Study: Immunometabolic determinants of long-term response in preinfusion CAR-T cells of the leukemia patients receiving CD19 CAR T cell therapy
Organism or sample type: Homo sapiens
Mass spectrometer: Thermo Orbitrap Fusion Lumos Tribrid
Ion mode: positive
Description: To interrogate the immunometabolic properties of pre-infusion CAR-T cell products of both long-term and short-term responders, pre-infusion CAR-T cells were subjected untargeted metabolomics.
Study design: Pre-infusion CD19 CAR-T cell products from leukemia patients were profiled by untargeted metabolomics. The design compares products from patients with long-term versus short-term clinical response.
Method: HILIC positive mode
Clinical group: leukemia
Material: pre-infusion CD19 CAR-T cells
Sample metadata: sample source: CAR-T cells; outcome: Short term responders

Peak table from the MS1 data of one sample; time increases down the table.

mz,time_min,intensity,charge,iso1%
283.019,8.98,2.9e5,-,-
243.027,8.99,2.4e5,-,-
431.073,8.99,1.1e5,-,-
261.030,9.00,1.5e5,-,-
336.140,9.00,1.4e5,-,-
344.119,9.00,1.3e5,-,-
205.082,9.00,1.2e5,-,-
345.106,9.00,9.1e4,-,-
501.059,9.01,3.9e5,1,15
465.104,9.01,1.7e5,-,-
563.081,9.01,1.4e5,-,-
541.098,9.01,1.0e5,-,-
122.096,9.02,8.1e5,-,-
87.092,9.02,5.2e5,-,-
140.002,9.02,4.5e5,-,-
722.176,9.02,1.2e5,-,-
593.019,9.02,9.5e4,-,-
492.156,9.03,3.2e5,-,-
178.285,9.03,2.5e5,-,-
186.993,9.03,1.5e5,-,-
72.081,9.03,1.4e5,-,-
374.130,9.03,1.1e5,-,-
739.211,9.04,9.7e5,1,32
341.108,9.04,8.6e5,1,14
174.076,9.04,4.2e5,-,-
513.015,9.04,3.3e5,-,-
87.044,9.04,2.6e5,-,-
773.148,9.04,2.4e5,-,-
761.193,9.04,2.2e5,1,32
214.092,9.04,1.6e5,-,-
755.176,9.04,1.6e5,1,31
415.038,9.04,1.5e5,-,-
734.256,9.04,1.2e5,-,-
99.044,9.04,1.2e5,-,-
278.064,9.04,9.1e4,-,-
404.176,9.05,4.2e5,1,18
73.028,9.05,3.2e5,-,-
300.129,9.05,3.0e5,-,-
161.044,9.05,2.9e5,-,-
103.039,9.05,2.3e5,-,-
156.042,9.05,2.0e5,-,-
261.037,9.05,1.9e5,-,-
390.161,9.05,1.9e5,-,-
295.103,9.05,1.8e5,-,-
333.079,9.05,1.6e5,-,-
143.034,9.05,1.6e5,-,-
265.092,9.05,1.6e5,-,-
328.124,9.05,1.3e5,-,-
365.127,9.05,1.2e5,-,-
506.172,9.05,1.2e5,-,-
95.274,9.05,1.1e5,-,-
113.023,9.05,1.1e5,-,-
183.094,9.05,1.1e5,-,-
417.172,9.05,1.0e5,-,-
775.145,9.05,9.7e4,-,-
247.094,9.05,9.3e4,-,-
335.095,9.06,1.0e6,1,13
228.020,9.06,6.8e5,-,-
210.993,9.06,5.4e5,-,-
305.085,9.06,4.7e5,-,-
229.004,9.06,3.7e5,-,-
582.061,9.06,3.1e5,1,21
122.081,9.06,2.5e5,-,-
276.119,9.06,2.4e5,-,-
479.065,9.06,1.3e5,-,-
468.057,9.06,1.2e5,-,-
154.044,9.07,1.9e5,-,-
556.057,9.07,1.3e5,-,-
137.071,9.07,1.2e5,-,-
403.082,9.08,6.6e5,-,-
83.060,9.08,4.7e5,-,-
127.087,9.08,3.5e5,-,-
495.042,9.08,1.4e5,-,-
515.011,9.08,1.4e5,-,-
544.101,9.08,1.3e5,-,-
158.092,9.08,1.1e5,-,-
176.116,9.08,8.7e4,-,-
130.097,9.09,5.8e5,-,-
489.115,9.09,5.0e5,1,19
127.098,9.09,1.7e5,-,-
289.981,9.11,1.9e5,-,-
178.285,9.11,1.4e5,-,-
197.101,9.11,1.2e5,-,-
310.009,9.11,1.2e5,-,-
380.060,9.11,9.2e4,-,-
335.074,9.11,6.0e5,1,12
96.044,9.11,4.4e5,-,-
749.107,9.11,1.3e5,-,-
324.007,9.11,1.2e5,-,-
204.087,9.12,5.3e5,1,11
630.071,9.12,5.2e5,1,22
138.055,9.12,5.0e5,-,-
186.076,9.12,3.5e5,-,-
426.992,9.12,3.4e5,-,-
144.066,9.12,2.5e5,-,-
405.010,9.12,2.3e5,-,-
283.046,9.12,2.0e5,-,-
280.964,9.12,1.7e5,-,-
357.056,9.12,1.2e5,-,-
652.053,9.12,1.1e5,-,-
305.028,9.12,1.0e5,-,-
546.028,9.12,9.8e4,-,-
625.115,9.12,9.5e4,-,-
168.066,9.12,8.5e4,-,-
147.113,9.13,7.2e5,1,10
130.086,9.13,3.7e5,-,-
291.976,9.13,8.8e4,-,-
246.156,9.14,8.3e5,1,9
84.081,9.14,1.5e5,-,-
482.198,9.14,1.0e5,-,-
346.041,9.15,6.2e5,1,10
112.050,9.15,5.1e5,-,-
469.049,9.15,9.8e4,-,-
319.073,9.16,1.1e5,-,-
225.016,9.16,1.1e5,-,-
615.154,9.17,1.6e5,-,-
235.093,9.17,1.2e5,-,-
294.006,9.17,1.0e5,-,-
127.039,9.17,9.1e4,-,-
428.037,9.18,6.7e5,1,13
345.988,9.18,1.7e5,-,-
133.097,9.18,1.5e5,-,-
430.862,9.18,1.0e5,-,-
116.071,9.18,2.1e5,-,-
322.078,9.18,1.3e5,-,-
302.946,9.18,1.3e5,-,-
110.071,9.18,1.2e5,-,-
322.070,9.19,2.4e5,-,-
324.928,9.19,2.3e5,-,-
344.059,9.19,2.3e5,-,-
380.858,9.19,1.2e5,-,-
391.884,9.19,1.1e5,-,-
401.918,9.19,8.9e4,-,-
124.052,9.20,7.0e5,-,-
156.077,9.20,4.4e5,-,-
242.642,9.20,1.5e5,-,-
164.008,9.21,5.4e5,-,-
165.051,9.21,3.0e5,-,-
111.055,9.21,3.0e5,-,-
185.990,9.21,1.8e5,-,-
450.019,9.21,1.6e5,-,-
283.967,9.21,1.6e5,-,-
350.858,9.21,1.5e5,-,-
222.001,9.21,8.7e4,-,-
123.055,9.22,6.4e5,-,-
129.102,9.22,3.8e5,-,-
262.907,9.22,3.1e5,-,-
96.044,9.23,3.8e5,-,-
277.103,9.24,9.5e5,1,10
387.957,9.24,1.0e5,-,-
123.055,9.26,6.4e5,-,-
611.026,9.26,1.7e5,-,-
212.043,9.26,9.3e4,-,-
584.089,9.26,5.5e5,1,24
426.991,9.26,4.2e5,-,-
589.044,9.26,3.7e5,1,25
422.036,9.26,2.3e5,-,-
142.939,9.27,2.7e5,-,-
184.063,9.27,1.3e5,-,-
262.888,9.27,1.2e5,-,-
286.087,9.27,1.1e5,-,-
87.092,9.28,5.1e5,-,-
83.060,9.28,4.7e5,-,-
102.091,9.28,1.2e5,-,-
304.023,9.29,1.4e5,-,-
326.005,9.29,1.4e5,-,-
283.958,9.29,1.3e5,-,-
464.081,9.29,1.1e5,-,-
262.898,9.30,1.1e5,-,-
261.037,9.30,9.2e4,-,-
263.088,9.30,8.6e4,-,-
356.076,9.31,2.0e5,-,-
123.080,9.31,1.8e5,-,-
444.032,9.32,2.8e5,-,-
124.052,9.33,7.9e5,-,-
123.055,9.33,7.0e5,-,-
184.064,9.33,1.5e5,-,-
86.096,9.33,1.2e5,-,-
125.000,9.35,1.4e5,-,-
346.931,9.35,9.9e4,-,-
152.047,9.36,5.5e5,-,-
399.145,9.36,3.3e5,1,15
340.081,9.36,2.3e5,-,-
367.139,9.36,8.9e4,-,-
291.130,9.37,4.3e5,-,-
206.055,9.38,8.9e5,1,7
293.908,9.38,3.9e5,-,-
184.081,9.38,1.2e5,-,-
87.092,9.39,5.4e5,-,-
326.014,9.39,1.9e5,-,-
123.055,9.40,7.4e5,-,-
304.032,9.40,1.7e5,-,-
124.052,9.41,8.3e5,-,-
295.903,9.41,1.5e5,-,-
83.060,9.43,5.0e5,-,-
74.096,9.46,1.0e6,-,-
87.092,9.47,5.6e5,-,-
124.052,9.48,9.3e5,-,-
444.032,9.48,2.1e5,-,-
606.084,9.48,9.5e4,-,-
